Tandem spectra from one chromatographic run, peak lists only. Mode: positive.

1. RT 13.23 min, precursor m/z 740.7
ion 503.7: 342; ion 545.9: 191; ion 592.6: 463; ion 600.2: 90; ion 608.1: 452; ion 711.5: 791; ion 723.2: 999; ion 724.9: 247

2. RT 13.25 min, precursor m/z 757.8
ion 266.7: 58; ion 282.2: 87; ion 282.8: 97; ion 297.4: 273; ion 298.4: 999; ion 340.3: 41; ion 341.9: 46; ion 354.7: 44;
ion 357.0: 52; ion 358.3: 284; ion 414.9: 68; ion 428.7: 408; ion 502.6: 612; ion 518.5: 68

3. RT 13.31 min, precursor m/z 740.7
ion 402.0: 406; ion 516.6: 746; ion 579.1: 493; ion 582.1: 56; ion 584.8: 325; ion 722.1: 999; ion 722.9: 989; ion 725.6: 454;
ion 731.6: 201; ion 740.8: 577

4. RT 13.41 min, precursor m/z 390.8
ion 148.9: 999; ion 166.6: 435; ion 259.8: 44; ion 260.4: 249; ion 278.6: 741

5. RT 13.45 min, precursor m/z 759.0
ion 266.7: 96; ion 280.9: 95; ion 282.6: 63; ion 298.5: 999; ion 299.6: 277; ion 354.8: 55; ion 358.5: 142; ion 359.4: 71;
ion 414.8: 46; ion 415.7: 46; ion 428.8: 387; ion 429.7: 142; ion 502.8: 814; ion 503.8: 207; ion 740.6: 60; ion 758.7: 40

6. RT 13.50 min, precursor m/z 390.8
ion 112.4: 54; ion 148.8: 999; ion 166.7: 518; ion 259.7: 99; ion 260.5: 155; ion 278.6: 797

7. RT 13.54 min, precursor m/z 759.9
ion 266.6: 72; ion 268.7: 58; ion 280.9: 84; ion 282.2: 164; ion 283.3: 105; ion 297.8: 150; ion 298.6: 999; ion 299.5: 599;
ion 300.6: 186; ion 354.7: 67; ion 355.9: 63; ion 358.4: 182; ion 359.6: 107; ion 360.5: 54; ion 428.8: 243; ion 429.8: 417;
ion 430.7: 131; ion 502.7: 450; ion 503.7: 928; ion 504.7: 202; ion 741.5: 166

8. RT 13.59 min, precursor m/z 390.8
ion 112.6: 49; ion 148.9: 999; ion 166.6: 508; ion 260.3: 203; ion 277.9: 51; ion 278.7: 751

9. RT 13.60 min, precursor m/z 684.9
ion 354.8: 115; ion 355.7: 93; ion 358.5: 274; ion 359.6: 116; ion 428.8: 999; ion 429.8: 479

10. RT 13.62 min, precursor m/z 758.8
ion 266.6: 79; ion 280.8: 118; ion 297.3: 56; ion 298.4: 999; ion 299.5: 116; ion 312.6: 43; ion 354.9: 64; ion 357.5: 43;
ion 358.4: 222; ion 359.4: 80; ion 428.7: 476; ion 429.8: 52; ion 502.7: 944; ion 503.7: 169; ion 740.5: 135

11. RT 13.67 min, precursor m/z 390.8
ion 112.5: 43; ion 148.8: 999; ion 166.6: 400; ion 260.2: 180; ion 278.6: 660

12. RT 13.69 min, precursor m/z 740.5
ion 346.6: 286; ion 451.7: 133; ion 512.5: 73; ion 528.1: 100; ion 569.5: 721; ion 609.0: 999; ion 683.4: 338; ion 695.3: 308;
ion 715.5: 536; ion 740.8: 507

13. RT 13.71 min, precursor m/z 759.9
ion 280.9: 103; ion 282.8: 101; ion 295.5: 49; ion 298.5: 999; ion 299.5: 473; ion 300.5: 251; ion 354.7: 59; ion 356.7: 40;
ion 358.5: 138; ion 359.5: 83; ion 360.5: 56; ion 414.9: 45; ion 428.8: 257; ion 429.8: 314; ion 430.7: 165; ion 502.7: 427;
ion 503.7: 783; ion 504.8: 308; ion 741.4: 109; ion 742.5: 51; ion 759.8: 50

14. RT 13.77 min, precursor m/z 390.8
ion 112.5: 57; ion 148.8: 999; ion 166.6: 424; ion 260.4: 179; ion 278.6: 807

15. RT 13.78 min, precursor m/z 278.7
ion 140.5: 67; ion 148.9: 563; ion 164.6: 62; ion 166.6: 221; ion 188.6: 77; ion 200.2: 49; ion 204.5: 999; ion 205.2: 121;
ion 206.0: 53; ion 207.5: 202; ion 208.8: 51; ion 225.6: 51; ion 232.8: 64; ion 242.5: 132; ion 249.5: 75; ion 250.2: 50;
ion 260.8: 133; ion 262.9: 115; ion 278.9: 178

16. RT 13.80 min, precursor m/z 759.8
ion 264.8: 46; ion 268.7: 53; ion 280.9: 98; ion 281.9: 50; ion 284.5: 79; ion 296.7: 44; ion 297.8: 121; ion 298.5: 875;
ion 299.5: 501; ion 300.6: 164; ion 354.8: 70; ion 358.3: 211; ion 359.3: 94; ion 360.6: 130; ion 428.7: 281; ion 429.8: 487;
ion 430.8: 171; ion 502.7: 575; ion 503.7: 999; ion 504.8: 385; ion 519.6: 59; ion 741.7: 145

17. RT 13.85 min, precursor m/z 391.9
ion 112.6: 56; ion 148.8: 763; ion 166.6: 329; ion 259.3: 58; ion 260.3: 533; ion 277.9: 100; ion 278.7: 999

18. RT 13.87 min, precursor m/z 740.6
ion 439.0: 256; ion 582.2: 313; ion 584.1: 462; ion 590.7: 56; ion 670.5: 248; ion 694.2: 706; ion 711.7: 325; ion 713.7: 349;
ion 715.5: 999; ion 716.3: 291; ion 740.6: 530

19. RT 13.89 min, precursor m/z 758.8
ion 280.8: 129; ion 282.4: 43; ion 297.6: 53; ion 298.4: 859; ion 299.5: 118; ion 354.7: 63; ion 358.4: 140; ion 414.6: 67;
ion 428.8: 355; ion 429.8: 134; ion 502.1: 44; ion 502.7: 999; ion 503.8: 152; ion 740.4: 84

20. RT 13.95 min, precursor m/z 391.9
ion 148.9: 714; ion 166.6: 215; ion 259.6: 76; ion 260.4: 500; ion 278.6: 999

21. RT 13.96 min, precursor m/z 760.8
ion 238.5: 51; ion 267.1: 69; ion 280.6: 107; ion 282.1: 65; ion 283.3: 150; ion 284.6: 86; ion 297.7: 108; ion 298.5: 999;
ion 299.5: 511; ion 300.5: 369; ion 354.8: 78; ion 355.8: 57; ion 356.8: 83; ion 358.3: 131; ion 359.7: 84; ion 360.6: 165;
ion 428.7: 203; ion 429.7: 220; ion 430.7: 271; ion 431.9: 56; ion 502.6: 378; ion 503.8: 404; ion 504.7: 855; ion 505.6: 168;
ion 518.8: 109; ion 520.6: 106; ion 742.6: 276; ion 759.2: 300

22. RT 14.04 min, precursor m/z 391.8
ion 112.5: 51; ion 148.9: 629; ion 166.7: 309; ion 260.3: 417; ion 278.6: 999

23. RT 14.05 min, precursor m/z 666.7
ion 603.4: 182; ion 620.8: 999; ion 636.2: 52; ion 664.1: 527; ion 666.9: 768

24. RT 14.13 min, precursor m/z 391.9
ion 112.6: 90; ion 148.9: 726; ion 166.6: 300; ion 260.3: 599; ion 278.6: 999

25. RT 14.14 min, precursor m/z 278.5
ion 122.8: 205; ion 132.8: 56; ion 148.7: 818; ion 162.9: 70; ion 165.9: 95; ion 166.7: 800; ion 182.8: 251; ion 191.6: 269;
ion 196.8: 769; ion 200.9: 357; ion 202.5: 149; ion 203.6: 343; ion 204.5: 911; ion 207.0: 287; ion 209.5: 816; ion 214.5: 198;
ion 218.9: 240; ion 221.8: 685; ion 228.6: 560; ion 233.4: 350; ion 236.9: 448; ion 242.6: 274; ion 246.2: 88; ion 249.7: 163;
ion 259.7: 324; ion 260.7: 999; ion 261.5: 189; ion 263.7: 180

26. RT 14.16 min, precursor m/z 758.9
ion 266.6: 89; ion 280.9: 96; ion 282.3: 69; ion 297.8: 105; ion 298.5: 999; ion 299.5: 236; ion 354.8: 80; ion 357.0: 44;
ion 358.6: 190; ion 359.6: 45; ion 428.7: 370; ion 429.7: 117; ion 502.7: 922; ion 503.7: 227; ion 740.2: 44

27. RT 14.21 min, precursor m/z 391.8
ion 112.6: 42; ion 148.9: 794; ion 166.6: 291; ion 260.4: 658; ion 278.7: 999

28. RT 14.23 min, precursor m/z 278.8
ion 148.7: 187; ion 158.4: 56; ion 166.7: 349; ion 182.5: 100; ion 190.6: 290; ion 194.9: 109; ion 203.7: 372; ion 204.6: 999;
ion 208.4: 91; ion 218.6: 40; ion 219.8: 66; ion 222.4: 80; ion 234.7: 41; ion 242.3: 42; ion 250.5: 180; ion 260.6: 393;
ion 261.4: 54; ion 278.8: 482

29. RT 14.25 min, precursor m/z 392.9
ion 112.5: 84; ion 148.9: 677; ion 149.8: 409; ion 150.7: 47; ion 166.7: 393; ion 167.7: 168; ion 224.3: 43; ion 259.9: 79;
ion 260.5: 300; ion 261.4: 540; ion 278.7: 520; ion 279.7: 999

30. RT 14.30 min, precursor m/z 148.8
ion 60.7: 27; ion 72.7: 31; ion 88.7: 15; ion 116.3: 21; ion 129.1: 9; ion 130.4: 71; ion 147.1: 10; ion 148.8: 999

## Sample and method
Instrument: LCQ Advantage
Study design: Pseudomonas aeruginosa PA14 was grown with or without the bile acid taurolithocholic acid (TLCA) to see how it alters specialized metabolism. Extracts were separated into fractions A-G and analysed by tandem MS, with media-only and media plus TLCA controls.
This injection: treatment: taurolithocholic acid (TLCA); run type: medium control
Project: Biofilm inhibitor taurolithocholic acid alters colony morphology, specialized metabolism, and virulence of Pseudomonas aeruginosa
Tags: Bile acids, biofilms, taurolithocholic acid
